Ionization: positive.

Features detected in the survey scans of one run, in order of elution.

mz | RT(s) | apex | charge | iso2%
408.708 | 29 | 6.0e3 | - | -
417.188 | 29 | 5.8e3 | - | -
404.974 | 29 | 5.2e3 | - | -
407.862 | 29 | 5.1e3 | - | -
405.864 | 29 | 4.6e3 | - | -
437.397 | 29 | 3.6e3 | - | -
407.313 | 30 | 5.0e4 | - | -
408.961 | 30 | 2.8e4 | - | -
431.225 | 30 | 2.5e4 | - | -
428.397 | 30 | 2.0e4 | - | -
433.241 | 30 | 2.0e4 | 1 | -
423.420 | 30 | 1.9e4 | - | -
449.358 | 30 | 1.8e4 | - | -
414.726 | 30 | 1.7e4 | - | -
444.960 | 30 | 1.6e4 | - | -
401.771 | 30 | 1.5e4 | - | -
447.359 | 30 | 1.4e4 | - | -
435.367 | 30 | 1.4e4 | - | -
419.372 | 30 | 1.3e4 | - | -
400.667 | 30 | 1.2e4 | - | -
445.402 | 30 | 1.1e4 | - | -
424.280 | 30 | 1.1e4 | - | -
425.324 | 30 | 1.1e4 | - | -
404.387 | 30 | 1.1e4 | - | -
410.436 | 30 | 1.1e4 | - | -
416.352 | 30 | 1.0e4 | - | -
421.203 | 30 | 9.4e3 | - | -
438.503 | 30 | 8.5e3 | - | -
418.342 | 30 | 8.4e3 | - | -
440.268 | 30 | 7.6e3 | - | -
426.139 | 30 | 7.6e3 | - | -
420.827 | 30 | 7.6e3 | - | -
426.409 | 30 | 7.4e3 | - | -
417.034 | 30 | 6.8e3 | - | -
404.959 | 30 | 5.9e3 | - | -
443.223 | 30 | 5.8e3 | - | -
443.240 | 30 | 5.7e3 | - | -
440.284 | 30 | 5.7e3 | - | -
422.657 | 30 | 5.6e3 | - | -
435.326 | 30 | 5.3e3 | - | -
440.446 | 30 | 4.3e3 | - | -
412.094 | 31 | 1.1e5 | - | -
409.162 | 31 | 9.3e4 | 1 | -
442.301 | 31 | 8.9e4 | - | -
403.230 | 31 | 7.5e4 | 1 | 45
425.378 | 31 | 7.3e4 | - | -
410.386 | 31 | 7.2e4 | - | -
405.334 | 31 | 6.8e4 | - | -
409.232 | 31 | 6.8e4 | - | -
407.386 | 31 | 6.7e4 | - | -
430.376 | 31 | 5.4e4 | - | -
401.373 | 31 | 5.4e4 | - | -
412.401 | 31 | 5.3e4 | 1 | -
421.221 | 31 | 4.8e4 | - | -
429.089 | 31 | 4.3e4 | 1 | 24
423.360 | 31 | 4.1e4 | - | -
445.292 | 31 | 4.1e4 | - | -
415.303 | 31 | 3.9e4 | 1 | -
429.261 | 31 | 3.3e4 | - | -
448.668 | 31 | 3.2e4 | - | -
400.344 | 31 | 3.1e4 | - | -
415.786 | 31 | 3.0e4 | - | -
406.683 | 31 | 3.0e4 | 2 | -
408.369 | 31 | 2.9e4 | - | -
426.218 | 31 | 2.8e4 | - | -
407.351 | 31 | 2.8e4 | - | -
403.260 | 31 | 2.2e4 | - | -
415.037 | 31 | 2.0e4 | 3 | -
434.008 | 31 | 2.0e4 | - | -
439.356 | 31 | 1.9e4 | - | -
431.351 | 31 | 1.9e4 | - | -
433.278 | 31 | 1.8e4 | - | -
444.673 | 31 | 1.7e4 | - | -
425.399 | 31 | 1.5e4 | - | -
404.205 | 31 | 1.5e4 | - | -
440.409 | 31 | 1.4e4 | 1 | -
410.277 | 31 | 1.4e4 | - | -
444.420 | 31 | 1.4e4 | - | -
400.247 | 31 | 1.4e4 | - | -
402.943 | 31 | 1.3e4 | - | -
427.354 | 31 | 1.3e4 | - | -
418.372 | 31 | 1.3e4 | - | -
410.324 | 31 | 1.2e4 | - | -
404.363 | 31 | 1.1e4 | - | -
436.341 | 31 | 1.1e4 | - | -
415.356 | 31 | 1.1e4 | - | -
439.266 | 31 | 1.1e4 | - | -
419.203 | 31 | 1.0e4 | - | -
421.854 | 31 | 1.0e4 | - | -
407.168 | 31 | 1.0e4 | - | -
437.303 | 31 | 1.0e4 | - | -
424.202 | 31 | 9.9e3 | - | -
413.111 | 31 | 9.6e3 | - | -
435.383 | 31 | 9.4e3 | - | -
400.291 | 31 | 8.8e3 | - | -
417.322 | 31 | 8.2e3 | - | -
424.960 | 31 | 8.2e3 | - | -
423.218 | 31 | 7.9e3 | - | -
436.414 | 31 | 6.9e3 | - | -
423.289 | 31 | 6.7e3 | - | -
424.934 | 31 | 6.2e3 | - | -
440.338 | 31 | 5.8e3 | - | -
400.395 | 31 | 5.4e3 | - | -
427.991 | 31 | 5.3e3 | - | -
435.287 | 31 | 5.1e3 | - | -
422.324 | 31 | 1.1e5 | - | -
402.358 | 31 | 9.8e4 | - | -
432.694 | 31 | 9.6e4 | - | -
413.091 | 31 | 6.6e4 | 1 | -
422.399 | 31 | 6.5e4 | 1 | -
424.363 | 31 | 6.4e4 | - | -
425.288 | 31 | 6.3e4 | - | -
404.310 | 31 | 6.1e4 | - | -
428.425 | 31 | 5.5e4 | - | -
418.164 | 31 | 5.5e4 | 1 | -
421.328 | 31 | 5.2e4 | - | -
405.261 | 31 | 5.0e4 | - | -
423.325 | 31 | 5.0e4 | - | -
423.344 | 31 | 4.9e4 | - | -
434.691 | 31 | 4.8e4 | - | -
401.214 | 31 | 4.8e4 | - | -
409.292 | 31 | 4.3e4 | 1 | -
427.246 | 31 | 3.7e4 | - | -
417.857 | 31 | 3.7e4 | - | -
447.170 | 31 | 3.2e4 | - | -
417.281 | 31 | 3.2e4 | - | -
439.202 | 31 | 3.2e4 | 1 | 18
405.298 | 31 | 3.1e4 | - | -
412.351 | 31 | 3.1e4 | - | -
431.385 | 31 | 3.1e4 | - | -
410.400 | 31 | 2.9e4 | - | -
419.240 | 31 | 2.5e4 | 1 | -
408.208 | 31 | 2.4e4 | - | -
409.256 | 31 | 2.3e4 | - | -
414.431 | 31 | 2.0e4 | - | -
441.334 | 31 | 1.9e4 | - | -
433.292 | 31 | 1.8e4 | - | -
437.214 | 31 | 1.8e4 | - | -
429.211 | 31 | 1.8e4 | - | -
403.245 | 31 | 1.8e4 | - | -
423.308 | 31 | 1.6e4 | - | -
402.689 | 31 | 1.6e4 | - | -
437.435 | 31 | 1.6e4 | 1 | -
424.679 | 31 | 1.5e4 | - | -
436.688 | 31 | 1.4e4 | - | -
445.240 | 31 | 1.2e4 | - | -
427.044 | 31 | 1.2e4 | - | -
449.271 | 31 | 1.2e4 | - | -
406.908 | 31 | 1.1e4 | 3 | -
412.415 | 31 | 1.1e4 | - | -
428.991 | 31 | 1.1e4 | - | -
426.430 | 31 | 1.0e4 | - | -
426.939 | 31 | 1.0e4 | - | -
416.252 | 31 | 9.4e3 | - | -
416.723 | 31 | 9.2e3 | - | -
439.241 | 31 | 9.0e3 | - | -
421.184 | 31 | 8.6e3 | - | -
439.414 | 31 | 7.7e3 | - | -
449.253 | 31 | 7.7e3 | - | -
402.776 | 31 | 7.5e3 | - | -
423.171 | 31 | 7.3e3 | - | -
439.141 | 31 | 6.9e3 | - | -
407.083 | 31 | 6.1e3 | - | -
426.959 | 31 | 5.9e3 | - | -
422.771 | 31 | 5.6e3 | - | -
445.342 | 31 | 5.2e3 | - | -
455.074 | 33 | 1.7e4 | - | -
462.322 | 33 | 1.5e4 | - | -
485.001 | 33 | 1.1e4 | - | -
461.342 | 33 | 8.9e3 | - | -
461.253 | 34 | 2.0e4 | - | -
483.383 | 34 | 1.7e4 | - | -
458.296 | 34 | 1.6e4 | - | -
460.328 | 34 | 1.4e4 | - | -
490.465 | 34 | 1.4e4 | - | -
453.245 | 34 | 1.0e4 | - | -
491.910 | 34 | 5.8e3 | - | -
467.298 | 35 | 3.3e4 | - | -
453.356 | 35 | 2.2e4 | - | -
488.324 | 35 | 2.0e4 | - | -
470.420 | 35 | 1.5e4 | - | -
499.309 | 35 | 1.1e4 | - | -
452.341 | 35 | 9.3e3 | - | -
450.241 | 35 | 8.4e3 | - | -
464.519 | 35 | 7.4e3 | - | -
455.352 | 36 | 2.7e4 | - | -
456.983 | 36 | 2.5e4 | - | -
453.336 | 36 | 1.9e4 | - | -
450.809 | 36 | 1.1e4 | - | -
482.458 | 36 | 8.5e3 | - | -
475.231 | 36 | 7.3e3 | - | -
461.234 | 36 | 3.2e4 | - | -
486.384 | 36 | 2.0e4 | - | -
475.848 | 36 | 1.5e4 | - | -
478.468 | 36 | 1.4e4 | - | -
478.318 | 36 | 1.2e4 | - | -
463.900 | 36 | 1.2e4 | - | -
467.902 | 36 | 1.2e4 | - | -
454.396 | 36 | 1.1e4 | - | -
464.757 | 36 | 9.9e3 | - | -
